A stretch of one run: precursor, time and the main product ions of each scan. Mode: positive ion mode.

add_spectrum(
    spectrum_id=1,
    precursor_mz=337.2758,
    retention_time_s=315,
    mz_array=[132.0560,133.0255,190.0388,192.0356,203.0818,207.0405,208.0337,217.0141,221.1031,222.0392,223.0536,277.0467,291.1067,305.0603,319.0651,320.0600],
    intensity_array=[6,4,7,5,6,24,5,8,6,82,8,16,9,6,100,16]
)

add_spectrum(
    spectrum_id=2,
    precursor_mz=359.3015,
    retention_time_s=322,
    mz_array=[136.9817,144.9712,153.0471,153.9735,191.9587,202.0602,205.9565,207.0306,212.9868,228.9445,233.9916,237.0636,243.9349,284.0574,294.9693,310.0707,313.0881,325.0990,327.0298,328.1014,340.0974,341.2088],
    intensity_array=[34,17,20,70,26,18,16,99,29,38,19,29,18,25,33,20,21,24,100,29,18,61]
)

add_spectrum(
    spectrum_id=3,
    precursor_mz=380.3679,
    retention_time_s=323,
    mz_array=[231.0434,259.0725,287.0352,288.0629,319.0868,320.0784,348.1216],
    intensity_array=[9,28,21,5,100,21,10]
)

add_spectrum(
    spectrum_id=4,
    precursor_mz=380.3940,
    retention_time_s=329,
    mz_array=[187.1328,207.0198,225.0188,228.0985,231.0386,243.0330,255.0303,259.0593,260.0207,287.0418,287.9974,289.0459,319.0788,320.1021,332.9694,334.0960,348.0380,356.0558,361.0089,361.9940,363.0184,366.9593],
    intensity_array=[4,4,4,6,17,5,4,30,5,18,8,3,100,20,10,4,8,3,18,12,12,3]
)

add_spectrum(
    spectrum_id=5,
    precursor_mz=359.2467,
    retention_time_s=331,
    mz_array=[137.0314,145.0017,150.9497,153.0017,154.0482,191.9902,202.0551,206.0365,206.9945,213.0168,214.0211,228.9878,237.0712,270.0476,295.0226,310.0063,311.0020,327.0570,328.0491,339.1401,340.1187,341.1093],
    intensity_array=[34,20,18,32,56,13,15,19,100,39,15,23,26,27,40,26,11,92,12,72,19,19]
)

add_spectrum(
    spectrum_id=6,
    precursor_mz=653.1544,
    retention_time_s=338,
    mz_array=[315.0739,315.9857,317.0745,318.0850,321.0394,359.0884,360.0396,423.0531,450.9292,533.1068,538.1160,556.1782,564.9760,570.1172,593.9592,594.9819,607.0253,616.8934,621.0244,634.1365,634.9440,636.0349],
    intensity_array=[23,27,92,11,9,100,32,9,9,12,18,10,11,9,12,19,20,18,11,59,22,37]
)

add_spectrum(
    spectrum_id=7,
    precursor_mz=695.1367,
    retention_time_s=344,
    mz_array=[343.0449,344.0391,359.0796,360.1060],
    intensity_array=[32,7,100,22]
)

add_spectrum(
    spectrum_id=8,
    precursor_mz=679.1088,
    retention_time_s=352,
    mz_array=[227.9411,268.0607,343.0208,344.0331,357.2069,358.2331,359.0421,360.1189],
    intensity_array=[3,7,100,15,9,3,70,16]
)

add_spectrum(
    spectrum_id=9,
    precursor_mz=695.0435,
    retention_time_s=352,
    mz_array=[343.0263,357.1679,359.0741,360.0761,373.1180,375.1346],
    intensity_array=[16,4,100,17,9,8]
)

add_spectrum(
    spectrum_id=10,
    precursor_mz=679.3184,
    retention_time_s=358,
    mz_array=[315.0440,330.9944,343.0379,359.0587,477.0768,487.0311,488.0371,489.0622,490.0636,503.0117,504.0541,505.0564,506.0267,521.0295,632.9506,643.0409,644.0537,645.0666,651.0552,661.0383,662.0115,663.1144],
    intensity_array=[3,9,21,6,3,22,13,6,4,14,12,18,11,4,4,16,9,5,3,100,46,8]
)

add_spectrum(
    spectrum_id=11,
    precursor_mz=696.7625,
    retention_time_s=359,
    mz_array=[319.0471,331.0222,347.0362,349.0252,359.0588,360.1061,477.0636,486.9849,493.0197,495.0618,503.0028,504.0886,505.0356,506.0401,507.0500,521.0226,521.9837,523.0345,574.9991,661.0353,679.0273,680.0372],
    intensity_array=[7,9,5,6,100,13,4,5,9,7,7,7,23,8,6,13,7,15,6,13,37,13]
)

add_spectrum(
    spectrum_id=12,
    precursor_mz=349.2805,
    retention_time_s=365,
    mz_array=[159.0169,159.9854,161.0732,170.9844,174.9977,186.9991,188.1293,202.9964,293.0168,303.0197,311.2079,313.1649,321.0564,322.0044,329.1921,330.1771,331.0104,332.0218],
    intensity_array=[11,4,4,7,14,24,6,4,5,24,4,5,29,4,8,5,100,12]
)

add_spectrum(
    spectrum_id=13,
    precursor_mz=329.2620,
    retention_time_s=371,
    mz_array=[143.0864,171.0987,187.0979,197.1400,199.1187,201.1031,209.0792,211.1694,225.1379,227.0992,243.1409,251.1118,255.1247,265.1788,269.1938,275.1796,283.1544,284.2189,293.1473,294.1907,311.1802,312.1816],
    intensity_array=[4,5,4,5,4,4,6,5,7,7,6,6,7,13,5,7,17,5,37,9,100,22]
)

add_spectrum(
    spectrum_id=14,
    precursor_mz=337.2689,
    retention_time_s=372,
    mz_array=[132.0544,133.0052,190.0333,192.1006,203.0691,204.0226,207.0475,208.0198,217.0253,221.0997,222.0412,223.0543,277.0020,288.0897,291.0806,305.0379,319.0596,320.0573],
    intensity_array=[6,4,4,5,6,4,35,6,8,7,100,13,19,4,8,7,89,19]
)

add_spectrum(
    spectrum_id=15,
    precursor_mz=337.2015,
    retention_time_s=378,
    mz_array=[133.0583,174.0570,190.0272,192.0416,203.0458,207.0306,208.0518,217.0533,221.0713,222.0393,223.0598,277.0532,291.0883,292.1105,305.0367,319.1131,320.0727],
    intensity_array=[7,6,8,6,6,32,7,7,5,98,8,19,12,4,12,100,21]
)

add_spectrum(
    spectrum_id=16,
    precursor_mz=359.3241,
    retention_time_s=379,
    mz_array=[136.9969,145.0947,152.9601,153.9613,192.0297,202.0158,206.0625,206.9973,208.0414,213.0020,221.9946,229.0584,237.1202,240.9310,243.9483,257.0456,267.0891,270.0174,294.9996,310.0166,311.0297,327.0778],
    intensity_array=[28,17,23,43,29,18,18,100,19,32,18,16,27,18,13,19,14,15,37,70,17,87]
)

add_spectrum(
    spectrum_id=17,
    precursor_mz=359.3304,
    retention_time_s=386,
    mz_array=[131.9928,136.9411,150.9607,153.0091,154.0202,166.0713,191.9644,206.0117,207.0236,212.9607,214.0058,222.0149,229.0006,237.0868,243.9893,257.0506,285.9815,295.0065,310.0312,311.0373,327.0098,329.0541],
    intensity_array=[21,17,26,42,63,25,17,32,100,24,12,20,35,22,15,17,14,50,59,18,72,13]
)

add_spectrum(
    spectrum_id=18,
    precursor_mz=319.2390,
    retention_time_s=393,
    mz_array=[162.0539,190.0374,203.0602,216.9806,221.0643,222.0785,231.0918,259.0881,273.0023,288.0576,289.0798,291.0643],
    intensity_array=[7,13,4,11,5,7,3,4,7,100,16,5]
)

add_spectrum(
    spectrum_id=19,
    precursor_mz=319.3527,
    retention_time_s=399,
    mz_array=[162.0491,184.0967,189.9960,203.0261,217.0318,221.1161,222.0562,231.0578,259.0706,273.0567,288.0642,289.0680,291.0839],
    intensity_array=[4,3,22,9,14,8,6,7,11,6,100,16,9]
)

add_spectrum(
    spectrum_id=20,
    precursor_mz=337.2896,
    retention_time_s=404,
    mz_array=[132.0710,162.0249,189.9969,192.0294,202.9949,207.0456,208.0149,217.0272,221.1010,222.0387,223.0197,277.0588,288.0679,291.1100,292.0767,305.0609,319.0636,320.0570],
    intensity_array=[4,3,7,7,6,28,6,6,5,90,10,14,4,13,4,5,100,19]
)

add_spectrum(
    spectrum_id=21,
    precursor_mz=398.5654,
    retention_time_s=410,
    mz_array=[121.0441,126.1474,131.1025,133.0544,142.0425,143.0662,147.1237,157.0409,158.1132,159.0713,169.0180,171.0775,175.0641,185.1197,197.1034,211.0297,253.2085,327.2177,380.2692,382.2681,383.3140,396.3006],
    intensity_array=[19,32,25,18,35,24,20,65,19,43,20,33,16,47,28,28,70,100,44,28,66,40]
)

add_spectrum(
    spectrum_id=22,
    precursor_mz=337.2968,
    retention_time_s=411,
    mz_array=[132.0670,133.0424,174.0694,190.0270,192.0193,203.0659,207.0502,208.0393,217.0351,221.0875,222.0429,223.0535,277.0477,291.0653,305.0596,319.0631,320.0732],
    intensity_array=[4,6,4,5,4,5,33,4,7,6,100,4,13,12,5,91,7]
)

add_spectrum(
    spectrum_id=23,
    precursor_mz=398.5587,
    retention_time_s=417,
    mz_array=[145.1302,156.9870,171.1481,176.9690,189.0121,205.0012,253.1749,271.1169,279.0390,293.0519,318.9805,319.9903,327.2119,343.2394,346.9904,347.9227,365.0045,379.0027,380.2638,381.2532,382.2315,383.1870],
    intensity_array=[26,35,25,26,32,100,45,25,25,78,33,31,61,29,55,50,56,27,31,43,77,36]
)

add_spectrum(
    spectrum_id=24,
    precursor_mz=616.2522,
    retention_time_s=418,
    mz_array=[207.0382,223.0175,331.0912,347.0622,357.0611,527.0927,528.0675,545.0942,546.0405,553.0785,554.1083,563.0568,564.0657,579.0101,580.0033,581.0366,581.5328,582.0410,583.0947,597.0585,598.0515,599.1296],
    intensity_array=[7,7,16,12,5,8,6,11,5,7,4,68,26,6,4,100,5,23,4,34,9,8]
)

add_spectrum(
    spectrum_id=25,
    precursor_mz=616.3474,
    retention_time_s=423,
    mz_array=[207.0499,223.0437,281.1780,327.1186,331.1182,347.0281,355.0606,356.0297,357.1074,561.0435,563.0334,564.0802,579.0034,579.9655,581.0536,582.0306,596.5835,597.0250,597.5165,597.7432,598.0691,599.0201],
    intensity_array=[8,6,9,5,14,6,17,11,6,5,33,11,29,7,55,10,10,100,7,6,26,11]
)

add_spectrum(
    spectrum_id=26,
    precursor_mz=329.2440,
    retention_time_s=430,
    mz_array=[185.1584,199.1404,209.1035,211.0795,213.1067,225.1404,226.1734,227.1355,229.1150,243.1536,251.1424,255.0997,265.1596,266.1695,267.1826,269.1494,283.2006,293.1426,294.1709,299.1308,311.1413,312.1413],
    intensity_array=[4,4,6,5,5,28,8,5,4,11,8,6,29,5,4,5,15,22,4,5,100,17]
)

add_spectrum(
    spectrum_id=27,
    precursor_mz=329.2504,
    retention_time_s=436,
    mz_array=[199.0893,201.1365,209.1512,211.1720,213.1288,215.1282,223.1546,225.1247,226.1434,227.0896,229.0926,243.1030,244.1320,251.1053,255.1138,265.1565,269.1509,283.1998,293.1752,309.1278,311.1696,312.1960],
    intensity_array=[3,3,5,5,4,5,4,13,3,4,5,5,3,7,10,18,8,18,20,10,100,9]
)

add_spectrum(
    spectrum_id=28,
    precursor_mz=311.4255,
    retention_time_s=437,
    mz_array=[157.0837,159.1142,171.1256,195.1146,197.1100,209.1164,211.0960,213.1395,223.1414,225.1572,226.1507,227.1378,229.1154,237.1347,241.0677,251.1407,255.1265,265.1460,269.1329,275.1630,283.1498,293.1470],
    intensity_array=[13,13,14,14,12,26,22,11,18,41,18,15,11,16,13,45,32,100,16,18,19,76]
)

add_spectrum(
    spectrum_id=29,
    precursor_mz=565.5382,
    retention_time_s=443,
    mz_array=[361.0903,379.1250,397.0619,399.1062,400.1023,405.0574,503.0802,511.0056,529.0970,530.0524,531.0763,547.0984,548.0741,549.0724],
    intensity_array=[3,13,5,23,4,6,4,3,75,21,15,100,29,93]
)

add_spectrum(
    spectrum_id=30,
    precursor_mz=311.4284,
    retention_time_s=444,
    mz_array=[159.0964,171.1516,183.0845,184.0842,197.0711,209.0996,211.1181,213.1009,223.0560,225.1653,226.1421,227.1517,229.0631,237.0739,251.1203,255.1197,265.1525,266.1647,275.1516,283.1890,293.1549,294.1417],
    intensity_array=[14,19,24,16,15,27,19,13,23,66,35,21,16,12,27,26,100,15,19,35,92,13]
)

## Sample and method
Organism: Fungi
Instrument: amaZon X
Preparation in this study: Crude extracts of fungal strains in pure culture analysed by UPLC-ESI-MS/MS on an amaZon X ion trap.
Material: crude extract of pure fungal culture
Setting: root endosphere isolate
Method: UPLC-ESI-MS/MS, amaZon X
Project: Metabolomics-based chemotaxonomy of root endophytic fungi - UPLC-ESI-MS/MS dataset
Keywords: Endophytes, Fungi
Repository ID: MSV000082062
